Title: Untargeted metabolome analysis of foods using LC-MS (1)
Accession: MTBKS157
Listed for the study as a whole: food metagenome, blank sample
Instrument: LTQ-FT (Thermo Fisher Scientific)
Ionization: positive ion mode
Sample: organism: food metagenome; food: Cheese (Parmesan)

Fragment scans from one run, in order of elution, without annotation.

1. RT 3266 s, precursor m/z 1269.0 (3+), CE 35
[1039.7:12];
[1384.1:42];
[1824.4:14];
[1866.6:64];
[1934.5:20];
[1939.0:26];
[1941.9:18];
[1945.4:12];
[1956.8:13];
[1966.4:16];
[1972.8:17];
[1976.4:22];
[1979.3:16];
[1991.4:100];
[1992.5:19];
[1995.7:13];
[1997.0:24];
[1998.1:30]

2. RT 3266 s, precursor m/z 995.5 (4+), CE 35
[868.0:18];
[922.8:11];
[1720.9:19];
[1895.9:16];
[1898.5:32];
[1918.6:16];
[1927.2:44];
[1931.4:16];
[1947.8:18];
[1957.4:22];
[1967.9:42];
[1970.0:25];
[1973.5:48];
[1976.2:100];
[1984.5:13];
[1991.4:16];
[1994.7:15];
[1995.6:43]

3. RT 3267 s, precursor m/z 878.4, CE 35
[288.2:2];
[319.0:3];
[390.1:27];
[467.5:2];
[472.4:3];
[487.4:7];
[489.2:72];
[560.3:22];
[605.9:6];
[606.5:3];
[634.2:100];
[659.3:4];
[674.5:2];
[699.9:2];
[757.2:2];
[764.7:2];
[815.0:6];
[869.7:6]

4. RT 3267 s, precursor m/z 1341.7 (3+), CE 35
[1254.5:6];
[1898.3:15];
[1921.0:6];
[1928.3:51];
[1943.0:12];
[1949.5:13];
[1950.8:12];
[1954.2:15];
[1955.2:12];
[1960.2:7];
[1961.9:7];
[1970.6:6];
[1975.1:34];
[1981.1:13];
[1984.8:48];
[1986.8:100];
[1992.9:22];
[1996.6:15]

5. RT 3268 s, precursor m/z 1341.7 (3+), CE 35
[1901.8:7];
[1919.4:11];
[1924.8:16];
[1926.6:6];
[1951.1:7];
[1954.2:14];
[1966.6:7];
[1968.4:8];
[1970.5:8];
[1976.3:5];
[1979.9:22];
[1982.9:14];
[1984.8:10];
[1989.6:100];
[1992.5:43];
[1993.2:6];
[1998.1:8];
[1999.3:10]

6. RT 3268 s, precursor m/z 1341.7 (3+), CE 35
[1404.2:3];
[1405.1:6];
[1795.8:10];
[1872.9:8];
[1918.4:8];
[1939.7:6];
[1940.5:6];
[1955.5:25];
[1968.2:7];
[1978.6:6];
[1986.4:10];
[1987.1:3];
[1991.9:24];
[1993.1:7];
[1994.9:5];
[1996.6:4];
[1998.8:100];
[1999.8:5]

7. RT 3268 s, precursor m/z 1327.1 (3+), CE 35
[1861.4:23];
[1908.3:100];
[1918.5:19];
[1921.8:27];
[1927.9:33];
[1940.5:26];
[1961.0:73];
[1968.0:23];
[1969.4:53];
[1976.4:40];
[1977.9:25];
[1978.5:22];
[1982.2:67];
[1984.0:89];
[1985.6:52];
[1987.2:20];
[1993.8:30];
[1999.7:46]

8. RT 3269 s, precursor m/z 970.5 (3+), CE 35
[931.6:43];
[941.0:21];
[1340.2:23];
[1790.8:16];
[1908.3:13];
[1923.8:67];
[1935.5:35];
[1938.3:39];
[1968.4:44];
[1971.9:14];
[1973.0:100];
[1974.8:16];
[1978.1:41];
[1984.8:29];
[1992.0:23];
[1994.0:26];
[1997.9:19];
[1998.6:100]

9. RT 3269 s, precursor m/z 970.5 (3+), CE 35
[576.4:14];
[731.2:20];
[795.8:12];
[859.7:28];
[880.2:13];
[898.7:14];
[931.7:98];
[941.2:69];
[1029.5:33];
[1084.8:21];
[1094.9:13];
[1151.8:18];
[1192.6:12];
[1235.4:53];
[1340.5:100];
[1951.7:12];
[1954.3:33];
[1996.7:20]

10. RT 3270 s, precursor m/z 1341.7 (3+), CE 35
[1254.6:6];
[1839.9:4];
[1846.9:16];
[1920.9:6];
[1923.7:12];
[1924.6:24];
[1941.7:5];
[1945.5:77];
[1956.0:20];
[1959.1:14];
[1967.4:11];
[1974.0:7];
[1975.7:34];
[1979.3:18];
[1983.3:15];
[1990.9:100];
[1994.2:8];
[1998.8:33]

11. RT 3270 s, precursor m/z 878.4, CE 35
[391.4:10];
[392.2:15];
[489.4:78];
[549.1:9];
[561.6:17];
[584.4:21];
[626.4:8];
[634.2:26];
[635.2:27];
[720.8:7];
[749.6:25];
[757.3:58];
[766.5:38];
[778.9:7];
[793.9:7];
[856.1:42];
[859.1:100];
[870.6:93]

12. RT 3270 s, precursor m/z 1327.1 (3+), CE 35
[1225.1:5];
[1894.1:21];
[1911.4:5];
[1918.1:31];
[1919.0:5];
[1931.6:17];
[1937.8:8];
[1952.6:5];
[1961.2:56];
[1963.6:15];
[1972.4:21];
[1973.2:16];
[1974.5:8];
[1975.1:28];
[1976.9:64];
[1982.5:7];
[1995.3:34];
[1996.8:100]

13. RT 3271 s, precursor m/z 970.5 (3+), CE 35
[576.4:17];
[859.5:28];
[931.6:77];
[941.0:43];
[941.7:16];
[1029.4:33];
[1084.5:17];
[1192.5:14];
[1235.2:31];
[1340.3:100];
[1449.5:16];
[1758.6:16];
[1929.8:28];
[1958.5:18];
[1970.2:65];
[1993.5:37];
[1998.6:19];
[1999.4:20]

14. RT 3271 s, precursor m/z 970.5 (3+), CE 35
[576.5:13];
[731.2:16];
[795.6:17];
[859.7:20];
[880.1:13];
[882.9:10];
[894.0:14];
[931.7:100];
[941.2:59];
[997.6:10];
[1029.5:27];
[1084.8:20];
[1151.8:14];
[1192.5:13];
[1235.4:53];
[1340.5:86];
[1449.6:14];
[1967.2:17]

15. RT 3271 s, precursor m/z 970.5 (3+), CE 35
[576.4:14];
[731.2:19];
[795.7:15];
[859.8:26];
[880.2:15];
[908.6:15];
[931.8:100];
[941.3:55];
[997.8:16];
[1029.5:30];
[1084.8:27];
[1151.8:14];
[1192.5:18];
[1235.4:58];
[1340.7:95];
[1449.7:13];
[1975.0:12];
[1986.3:24]

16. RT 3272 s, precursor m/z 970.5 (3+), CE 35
[931.7:12];
[1309.8:13];
[1340.3:13];
[1871.7:13];
[1889.4:73];
[1899.6:12];
[1931.0:14];
[1942.4:26];
[1962.7:34];
[1967.7:21];
[1977.3:20];
[1978.1:19];
[1979.3:39];
[1983.1:100];
[1990.8:15];
[1991.6:49];
[1992.3:45];
[1996.9:41]

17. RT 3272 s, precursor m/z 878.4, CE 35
[390.1:26];
[487.1:24];
[489.2:74];
[490.4:38];
[560.3:26];
[561.3:8];
[607.2:9];
[634.1:100];
[635.3:29];
[659.3:8];
[766.7:9];
[784.6:8];
[820.9:6];
[852.2:6];
[856.0:15];
[860.0:5];
[863.7:12];
[871.0:13]

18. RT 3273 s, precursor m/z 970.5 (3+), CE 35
[633.1:13];
[731.0:14];
[859.5:16];
[880.1:13];
[931.6:100];
[941.2:50];
[997.6:14];
[1029.6:39];
[1084.6:34];
[1151.9:22];
[1192.5:20];
[1235.2:59];
[1340.3:99];
[1449.7:18];
[1758.6:13];
[1899.1:16];
[1968.2:13];
[1975.2:25]

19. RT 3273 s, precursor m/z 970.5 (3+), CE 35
[576.4:14];
[795.7:11];
[859.7:22];
[880.0:12];
[893.9:18];
[931.7:89];
[941.2:54];
[997.7:14];
[1029.5:23];
[1084.8:28];
[1151.8:13];
[1192.5:18];
[1235.4:59];
[1340.4:100];
[1897.0:13];
[1952.3:41];
[1966.3:32];
[1994.6:12]

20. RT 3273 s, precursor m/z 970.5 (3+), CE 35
[576.4:12];
[730.8:11];
[742.4:11];
[795.8:12];
[859.5:12];
[880.2:14];
[894.1:18];
[908.7:13];
[931.8:100];
[941.3:46];
[997.8:12];
[1029.5:26];
[1085.0:31];
[1151.8:15];
[1192.6:14];
[1235.4:59];
[1340.6:76];
[1341.4:16]

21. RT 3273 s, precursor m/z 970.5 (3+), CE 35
[1854.5:15];
[1860.0:31];
[1910.0:8];
[1916.8:8];
[1921.7:20];
[1946.6:28];
[1958.1:50];
[1964.2:9];
[1974.3:10];
[1976.7:34];
[1977.6:10];
[1980.6:13];
[1981.5:21];
[1985.5:62];
[1988.4:100];
[1992.4:27];
[1996.2:75];
[1997.5:16]

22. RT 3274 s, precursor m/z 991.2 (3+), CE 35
[676.4:35];
[788.4:15];
[794.5:100];
[823.5:15];
[853.8:11];
[868.0:92];
[920.6:23];
[941.6:79];
[973.5:34];
[1026.4:28];
[1587.9:13];
[1931.2:17];
[1967.0:14];
[1969.6:13];
[1984.1:32];
[1985.5:13];
[1988.1:12];
[1990.7:17]

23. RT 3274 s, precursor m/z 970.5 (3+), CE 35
[959.5:8];
[1533.6:10];
[1893.4:8];
[1904.5:11];
[1929.5:8];
[1952.7:13];
[1953.8:13];
[1958.7:81];
[1959.5:11];
[1975.1:10];
[1982.7:17];
[1984.9:8];
[1987.7:7];
[1992.3:100];
[1994.3:35];
[1996.5:12];
[1998.6:10];
[1999.9:40]

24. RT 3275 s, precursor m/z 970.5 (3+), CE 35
[576.4:10];
[795.7:16];
[859.8:20];
[879.9:11];
[894.1:14];
[931.8:100];
[941.3:52];
[997.9:18];
[1029.5:24];
[1084.8:24];
[1094.7:11];
[1151.8:14];
[1192.5:15];
[1235.1:21];
[1235.7:33];
[1340.2:33];
[1340.8:71];
[1987.7:34]

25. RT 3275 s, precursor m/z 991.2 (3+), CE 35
[676.5:25];
[788.4:9];
[794.5:100];
[823.5:7];
[853.8:11];
[868.0:69];
[920.5:32];
[927.5:10];
[941.6:74];
[973.5:20];
[1026.5:38];
[1090.6:8];
[1588.0:9];
[1936.2:16];
[1979.2:19];
[1981.0:7];
[1982.8:11];
[1984.0:13]

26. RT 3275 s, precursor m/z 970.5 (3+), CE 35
[731.1:10];
[795.7:11];
[860.2:16];
[894.2:13];
[908.9:12];
[932.0:95];
[941.4:39];
[942.2:13];
[997.9:11];
[1029.5:16];
[1030.6:12];
[1084.8:10];
[1085.4:16];
[1192.6:11];
[1235.9:48];
[1341.0:100];
[1450.6:9];
[1984.4:36]

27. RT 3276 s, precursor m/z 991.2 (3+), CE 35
[676.4:17];
[794.6:100];
[823.6:8];
[853.8:8];
[868.1:91];
[920.5:81];
[921.6:18];
[927.3:12];
[941.6:94];
[973.5:9];
[1026.5:91];
[1027.1:21];
[1090.6:23];
[1587.9:9];
[1938.7:8];
[1967.0:8];
[1978.5:9];
[1982.8:8]

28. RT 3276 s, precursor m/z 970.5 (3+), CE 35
[576.5:14];
[859.9:19];
[894.4:14];
[932.0:100];
[941.1:12];
[941.8:39];
[998.0:13];
[1029.4:17];
[1030.5:16];
[1084.9:17];
[1235.6:33];
[1236.3:21];
[1340.6:36];
[1341.2:48];
[1958.3:16];
[1963.5:14];
[1972.1:20];
[1996.5:19]

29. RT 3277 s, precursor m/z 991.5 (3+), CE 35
[641.4:8];
[676.4:23];
[788.5:7];
[794.6:100];
[848.3:8];
[853.9:8];
[868.0:77];
[920.5:43];
[927.6:12];
[941.1:7];
[941.7:69];
[973.6:17];
[1026.4:56];
[1090.6:12];
[1148.8:6];
[1588.0:11];
[1961.9:8];
[1983.8:7]

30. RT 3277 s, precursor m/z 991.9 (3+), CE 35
[676.5:17];
[794.6:83];
[823.6:8];
[853.7:9];
[868.1:65];
[920.5:64];
[921.5:12];
[941.6:76];
[973.5:9];
[1026.6:100];
[1090.6:18];
[1148.6:6];
[1431.6:9];
[1587.9:11];
[1956.7:9];
[1970.6:7];
[1978.8:6];
[1981.2:7]

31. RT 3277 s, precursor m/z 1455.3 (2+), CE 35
[742.5:19];
[898.7:34];
[1029.5:49];
[1094.8:44];
[1151.8:100];
[1192.5:58];
[1235.2:35];
[1265.0:41];
[1320.6:27];
[1340.2:89];
[1396.8:86];
[1590.0:63];
[1645.6:39];
[1718.1:51];
[1758.8:98];
[1815.9:41];
[1881.2:75];
[1994.2:25]

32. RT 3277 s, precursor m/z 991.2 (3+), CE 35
[641.4:30];
[676.5:100];
[788.5:37];
[794.4:27];
[823.5:49];
[845.5:25];
[863.4:31];
[867.9:33];
[941.4:32];
[973.6:78];
[1947.5:70];
[1956.8:63];
[1977.3:35];
[1979.3:56];
[1981.2:18];
[1988.2:42];
[1991.4:22];
[1999.0:38]

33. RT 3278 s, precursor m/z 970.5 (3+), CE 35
[576.6:14];
[731.4:15];
[860.0:18];
[880.1:11];
[893.9:13];
[932.0:100];
[941.4:39];
[942.1:16];
[997.9:12];
[1029.5:21];
[1030.5:18];
[1084.9:14];
[1085.7:10];
[1151.7:10];
[1235.7:41];
[1236.3:13];
[1340.7:58];
[1341.3:43]

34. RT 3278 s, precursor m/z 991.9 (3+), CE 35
[676.4:15];
[794.6:85];
[853.8:7];
[868.1:72];
[920.5:65];
[921.6:13];
[927.7:7];
[941.7:71];
[973.5:7];
[1026.7:100];
[1090.6:17];
[1384.9:8];
[1431.5:8];
[1587.8:9];
[1965.7:7];
[1968.4:9];
[1982.3:18];
[1997.1:17]

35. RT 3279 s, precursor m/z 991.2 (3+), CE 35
[450.5:16];
[548.2:18];
[641.4:22];
[676.6:100];
[788.5:35];
[794.4:35];
[823.5:38];
[845.5:16];
[863.5:25];
[867.9:29];
[941.6:16];
[973.7:68];
[1918.1:13];
[1933.9:12];
[1969.4:20];
[1982.5:59];
[1991.6:27];
[1998.6:32]

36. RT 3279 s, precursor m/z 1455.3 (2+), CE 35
[898.7:28];
[1029.5:34];
[1094.8:40];
[1151.8:100];
[1192.5:44];
[1235.2:33];
[1264.8:40];
[1320.7:30];
[1340.2:78];
[1396.7:88];
[1590.0:52];
[1645.6:20];
[1718.1:41];
[1758.8:79];
[1815.8:35];
[1881.1:64];
[1958.5:20];
[1994.2:19]

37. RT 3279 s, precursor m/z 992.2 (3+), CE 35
[676.5:9];
[788.4:6];
[794.5:37];
[795.1:26];
[854.4:8];
[868.1:62];
[920.5:56];
[921.6:11];
[941.7:54];
[942.5:5];
[973.6:7];
[1026.7:100];
[1027.6:7];
[1090.6:11];
[1587.9:5];
[1913.1:7];
[1934.0:14];
[1981.0:9]

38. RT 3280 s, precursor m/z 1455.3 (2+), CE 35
[898.6:34];
[1029.5:38];
[1094.7:28];
[1151.9:100];
[1192.6:47];
[1235.2:19];
[1264.9:36];
[1320.6:24];
[1331.9:17];
[1340.2:79];
[1396.7:83];
[1590.0:54];
[1645.7:27];
[1718.1:36];
[1758.9:77];
[1816.0:27];
[1881.1:64];
[1994.0:61]

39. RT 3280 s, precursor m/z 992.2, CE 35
[641.4:6];
[676.5:19];
[677.5:7];
[788.4:9];
[794.6:100];
[795.6:13];
[823.5:8];
[848.5:8];
[854.3:10];
[867.9:58];
[868.5:33];
[920.5:95];
[921.5:28];
[927.7:13];
[941.4:60];
[942.0:64];
[973.6:13];
[974.6:9]

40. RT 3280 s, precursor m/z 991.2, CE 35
[450.3:9];
[542.4:8];
[613.6:8];
[641.5:20];
[658.4:8];
[676.5:91];
[760.4:11];
[788.4:41];
[794.4:33];
[817.5:7];
[823.5:43];
[845.5:22];
[863.4:40];
[867.9:12];
[920.6:9];
[941.4:19];
[951.4:18];
[973.5:100]

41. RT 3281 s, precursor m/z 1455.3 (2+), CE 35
[898.6:33];
[1029.5:39];
[1094.8:32];
[1151.8:73];
[1152.7:27];
[1192.5:46];
[1235.5:35];
[1264.8:36];
[1320.5:29];
[1340.5:100];
[1397.1:95];
[1590.0:47];
[1718.1:32];
[1758.8:59];
[1759.8:34];
[1815.9:27];
[1881.1:43];
[1882.2:34]

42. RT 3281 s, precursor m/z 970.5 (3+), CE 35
[576.9:12];
[732.0:15];
[932.1:13];
[932.7:100];
[941.4:18];
[942.3:37];
[1029.4:16];
[1085.4:21];
[1086.1:15];
[1236.4:49];
[1341.6:79];
[1342.3:40];
[1398.2:14];
[1903.1:14];
[1903.8:30];
[1981.9:17];
[1989.8:26];
[1996.1:33]

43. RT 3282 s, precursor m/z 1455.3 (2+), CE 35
[898.7:34];
[1029.5:35];
[1094.8:25];
[1151.8:81];
[1152.9:28];
[1192.5:40];
[1235.7:27];
[1264.9:30];
[1340.5:100];
[1397.1:80];
[1590.1:42];
[1591.0:27];
[1718.0:28];
[1758.9:50];
[1759.8:38];
[1815.7:23];
[1881.2:43];
[1882.2:31]

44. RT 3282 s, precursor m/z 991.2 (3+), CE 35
[676.5:15];
[794.6:100];
[867.9:54];
[868.5:39];
[920.5:90];
[921.6:26];
[927.6:13];
[941.4:43];
[942.1:55];
[973.6:12];
[1026.5:98];
[1027.1:82];
[1090.6:26];
[1091.6:12];
[1587.8:11];
[1955.6:9];
[1987.8:14];
[1999.8:11]

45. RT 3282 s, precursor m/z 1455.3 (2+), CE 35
[898.6:29];
[1029.5:31];
[1094.8:27];
[1151.8:74];
[1152.8:55];
[1192.6:41];
[1193.6:27];
[1235.7:32];
[1264.8:33];
[1340.9:89];
[1397.4:100];
[1590.0:27];
[1591.0:37];
[1758.8:36];
[1759.8:57];
[1816.8:28];
[1881.2:30];
[1882.1:44]

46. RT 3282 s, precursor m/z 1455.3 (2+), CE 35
[1918.0:24];
[1928.9:20];
[1937.1:100];
[1951.8:26];
[1962.5:20];
[1965.0:14];
[1965.9:100];
[1967.9:19];
[1973.1:20];
[1975.1:20];
[1979.1:11];
[1983.9:9];
[1987.8:18];
[1988.6:96];
[1990.0:12];
[1992.6:15];
[1993.9:28];
[1995.3:39]

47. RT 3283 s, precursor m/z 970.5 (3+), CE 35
[860.7:8];
[932.7:59];
[942.1:14];
[1085.5:14];
[1086.7:8];
[1236.3:20];
[1341.3:8];
[1342.1:41];
[1913.7:10];
[1915.1:28];
[1918.1:9];
[1928.7:9];
[1963.0:20];
[1972.5:10];
[1974.0:16];
[1982.4:7];
[1992.5:21];
[1997.0:100]

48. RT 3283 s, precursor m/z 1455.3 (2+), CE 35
[898.7:31];
[1094.7:35];
[1151.8:81];
[1152.8:30];
[1192.5:39];
[1264.8:32];
[1340.5:90];
[1397.0:100];
[1590.0:37];
[1591.0:31];
[1718.0:34];
[1758.7:48];
[1759.8:42];
[1881.1:41];
[1882.2:32];
[1986.5:49];
[1994.2:30];
[1996.2:36]

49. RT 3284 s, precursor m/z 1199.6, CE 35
[471.2:3];
[491.4:16];
[542.3:3];
[570.3:14];
[638.4:4];
[641.5:4];
[681.4:4];
[709.3:29];
[717.6:3];
[735.5:100];
[790.4:4];
[806.5:34];
[905.5:6];
[935.5:18];
[1006.6:3];
[1016.6:4];
[1034.5:80];
[1181.5:8]

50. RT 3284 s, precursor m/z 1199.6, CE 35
[471.2:5];
[491.2:20];
[570.3:12];
[641.5:4];
[709.4:31];
[710.5:6];
[735.4:100];
[736.4:20];
[790.5:4];
[806.4:35];
[807.4:8];
[905.5:5];
[935.4:16];
[936.5:4];
[1006.6:5];
[1034.5:79];
[1035.6:25];
[1181.5:7]

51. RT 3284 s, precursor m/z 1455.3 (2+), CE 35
[1831.4:14];
[1838.5:52];
[1861.8:94];
[1899.9:18];
[1909.5:13];
[1928.4:13];
[1947.9:30];
[1958.8:40];
[1964.4:14];
[1967.5:18];
[1976.9:56];
[1980.7:50];
[1985.4:100];
[1986.1:35];
[1990.0:20];
[1993.0:22];
[1998.2:67];
[1999.5:32]

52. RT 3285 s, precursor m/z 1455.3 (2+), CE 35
[898.6:27];
[1029.5:26];
[1151.8:64];
[1152.8:47];
[1192.5:36];
[1193.6:25];
[1340.8:100];
[1397.2:81];
[1397.9:30];
[1590.0:25];
[1590.9:42];
[1719.1:31];
[1758.8:35];
[1759.8:51];
[1816.9:27];
[1881.1:26];
[1882.1:37];
[1995.2:26]

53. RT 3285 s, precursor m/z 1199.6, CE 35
[471.3:4];
[491.3:19];
[570.4:11];
[638.4:3];
[641.4:5];
[681.5:3];
[709.4:31];
[717.4:3];
[735.4:100];
[788.5:3];
[790.4:5];
[806.4:32];
[905.5:7];
[935.4:20];
[1006.7:4];
[1016.6:5];
[1034.5:79];
[1181.6:8]

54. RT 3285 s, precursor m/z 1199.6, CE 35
[491.3:17];
[562.3:3];
[570.3:11];
[641.3:4];
[681.4:4];
[709.4:27];
[710.5:6];
[735.4:100];
[736.5:15];
[790.5:3];
[806.4:34];
[807.5:8];
[905.4:6];
[935.4:15];
[936.5:3];
[1034.5:72];
[1035.6:19];
[1181.5:6]

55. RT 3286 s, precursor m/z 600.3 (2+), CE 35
[265.2:4];
[295.1:5];
[318.1:2];
[394.1:16];
[437.3:9];
[465.2:53];
[491.3:46];
[503.8:4];
[517.8:21];
[562.4:7];
[638.5:6];
[708.8:8];
[709.5:67];
[735.4:100];
[806.5:26];
[905.5:2];
[935.5:33];
[1034.5:70]

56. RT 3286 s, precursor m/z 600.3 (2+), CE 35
[295.2:6];
[394.1:15];
[437.2:10];
[465.2:70];
[466.3:8];
[491.3:47];
[517.9:30];
[638.4:7];
[709.3:75];
[710.4:15];
[735.4:100];
[736.5:26];
[806.4:25];
[807.5:7];
[935.5:21];
[936.4:8];
[1034.5:59];
[1035.6:23]

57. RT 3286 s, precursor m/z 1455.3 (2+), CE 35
[898.6:32];
[1151.8:56];
[1152.8:53];
[1192.6:28];
[1193.6:27];
[1236.0:25];
[1266.0:34];
[1341.2:63];
[1397.6:100];
[1591.0:24];
[1758.9:24];
[1759.9:48];
[1881.1:37];
[1882.1:41];
[1883.3:24];
[1985.7:24];
[1993.5:84];
[1996.5:47]

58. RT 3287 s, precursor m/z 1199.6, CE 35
[471.2:4];
[491.4:16];
[542.3:2];
[562.3:3];
[570.3:12];
[638.4:5];
[641.5:4];
[681.4:4];
[709.4:30];
[735.4:100];
[790.4:4];
[806.4:36];
[905.3:5];
[935.5:18];
[1006.6:4];
[1016.5:3];
[1034.5:69];
[1181.6:7]

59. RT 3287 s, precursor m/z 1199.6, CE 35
[491.3:17];
[570.3:12];
[638.2:3];
[641.4:3];
[709.3:28];
[710.4:7];
[735.4:100];
[736.5:17];
[806.4:33];
[807.4:8];
[905.5:6];
[935.4:17];
[936.5:3];
[1006.5:4];
[1034.5:73];
[1035.5:22];
[1181.5:6];
[1182.6:4]

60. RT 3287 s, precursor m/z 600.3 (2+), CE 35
[265.2:3];
[295.1:7];
[318.2:2];
[394.2:15];
[437.3:9];
[465.2:56];
[491.4:42];
[503.8:4];
[517.8:19];
[562.4:5];
[570.4:2];
[638.4:5];
[709.4:67];
[735.4:100];
[806.5:20];
[905.5:2];
[935.5:31];
[1034.6:62]

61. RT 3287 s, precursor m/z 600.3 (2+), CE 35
[295.0:6];
[394.2:17];
[437.2:11];
[465.2:69];
[466.3:9];
[491.3:50];
[492.3:7];
[517.9:31];
[709.4:73];
[710.5:15];
[735.4:100];
[736.5:24];
[806.4:20];
[807.5:6];
[935.4:25];
[936.5:8];
[1034.5:59];
[1035.6:23]

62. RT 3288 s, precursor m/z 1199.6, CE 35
[491.3:16];
[492.3:11];
[570.3:11];
[571.3:8];
[709.4:19];
[710.4:28];
[735.4:67];
[736.4:100];
[737.4:9];
[806.4:22];
[807.4:34];
[906.5:7];
[935.5:8];
[936.4:16];
[1034.5:18];
[1035.6:98];
[1036.6:18];
[1182.6:14]

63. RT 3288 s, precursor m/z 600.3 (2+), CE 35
[265.2:2];
[295.2:6];
[394.1:15];
[420.2:3];
[437.1:9];
[465.3:52];
[491.3:41];
[503.9:4];
[517.7:21];
[562.3:6];
[570.5:2];
[638.4:6];
[709.3:70];
[735.4:100];
[806.4:24];
[935.5:28];
[1033.9:2];
[1034.5:59]

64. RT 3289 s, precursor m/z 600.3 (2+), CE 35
[295.0:6];
[394.2:14];
[437.3:11];
[465.2:56];
[491.3:46];
[492.4:5];
[517.9:24];
[562.3:7];
[709.4:61];
[710.5:19];
[735.4:100];
[736.5:15];
[806.4:21];
[807.4:5];
[935.4:22];
[936.4:7];
[1034.5:61];
[1035.6:23]

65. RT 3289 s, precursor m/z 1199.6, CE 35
[491.2:16];
[492.3:11];
[570.3:10];
[571.3:9];
[709.4:20];
[710.4:29];
[735.4:63];
[736.4:98];
[737.4:9];
[806.4:18];
[807.5:36];
[906.4:8];
[935.7:9];
[936.6:15];
[1034.6:26];
[1035.5:100];
[1036.7:11];
[1182.6:10]

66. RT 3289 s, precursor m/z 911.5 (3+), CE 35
[1040.6:5];
[1245.2:4];
[1848.7:8];
[1919.1:7];
[1949.5:9];
[1955.0:100];
[1959.2:5];
[1966.9:5];
[1971.4:4];
[1972.5:36];
[1973.4:6];
[1981.4:8];
[1984.2:24];
[1988.2:8];
[1989.7:4];
[1990.6:6];
[1994.3:9];
[1997.2:69]

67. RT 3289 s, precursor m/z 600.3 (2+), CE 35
[295.1:5];
[394.1:18];
[437.2:8];
[465.2:71];
[466.3:15];
[491.3:53];
[492.4:13];
[517.9:27];
[709.3:78];
[710.4:32];
[735.4:100];
[736.4:41];
[806.4:25];
[807.5:10];
[935.4:24];
[936.4:13];
[1034.5:59];
[1035.5:37]

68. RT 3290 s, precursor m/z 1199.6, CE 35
[491.3:15];
[492.3:10];
[570.3:7];
[571.3:8];
[709.4:18];
[710.4:28];
[735.4:58];
[736.4:100];
[737.4:11];
[806.5:20];
[807.5:34];
[808.5:6];
[935.5:6];
[936.5:19];
[1034.5:18];
[1035.5:95];
[1036.6:16];
[1182.6:11]

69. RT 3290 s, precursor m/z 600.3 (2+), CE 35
[394.1:15];
[437.2:9];
[465.2:65];
[466.3:13];
[491.3:51];
[492.4:12];
[518.0:28];
[562.4:7];
[709.4:67];
[710.4:27];
[735.4:100];
[736.4:33];
[806.4:21];
[807.5:9];
[935.4:17];
[936.4:11];
[1034.5:59];
[1035.5:32]

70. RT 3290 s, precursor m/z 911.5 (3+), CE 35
[1826.5:38];
[1876.4:60];
[1897.3:22];
[1918.2:17];
[1925.4:50];
[1929.0:25];
[1944.3:16];
[1954.2:33];
[1958.0:21];
[1961.9:23];
[1970.8:17];
[1972.2:43];
[1972.9:100];
[1987.3:47];
[1991.7:19];
[1993.6:16];
[1995.6:19];
[1999.5:65]

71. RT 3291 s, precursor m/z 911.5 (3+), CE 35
[739.5:7];
[812.5:7];
[863.5:7];
[886.5:28];
[935.9:27];
[971.3:13];
[1256.0:20];
[1851.6:6];
[1890.6:21];
[1901.5:23];
[1919.4:14];
[1920.2:8];
[1963.6:8];
[1972.8:6];
[1985.4:13];
[1991.9:22];
[1996.0:16];
[1997.3:100]

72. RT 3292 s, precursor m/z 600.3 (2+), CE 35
[295.0:6];
[394.1:16];
[437.2:10];
[465.2:69];
[466.3:13];
[491.3:53];
[492.3:12];
[517.9:40];
[709.4:71];
[710.4:30];
[735.4:100];
[736.4:34];
[806.4:23];
[807.5:8];
[935.4:19];
[936.5:12];
[1034.5:59];
[1035.5:33]

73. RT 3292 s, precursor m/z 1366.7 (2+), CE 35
[792.5:26];
[863.5:35];
[962.4:5];
[1255.8:10];
[1256.6:4];
[1281.8:5];
[1320.7:5];
[1329.3:12];
[1412.8:7];
[1476.9:8];
[1624.0:6];
[1771.1:12];
[1870.0:100];
[1941.0:87];
[1943.2:4];
[1975.5:6];
[1990.4:10];
[1992.3:8]

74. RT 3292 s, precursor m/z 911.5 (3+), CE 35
[1849.0:73];
[1895.7:19];
[1911.2:24];
[1932.0:9];
[1958.9:15];
[1963.1:19];
[1965.0:36];
[1966.0:19];
[1967.2:14];
[1972.9:45];
[1977.8:9];
[1979.9:10];
[1983.4:27];
[1985.5:40];
[1987.3:14];
[1992.3:73];
[1995.6:100];
[1996.8:54]
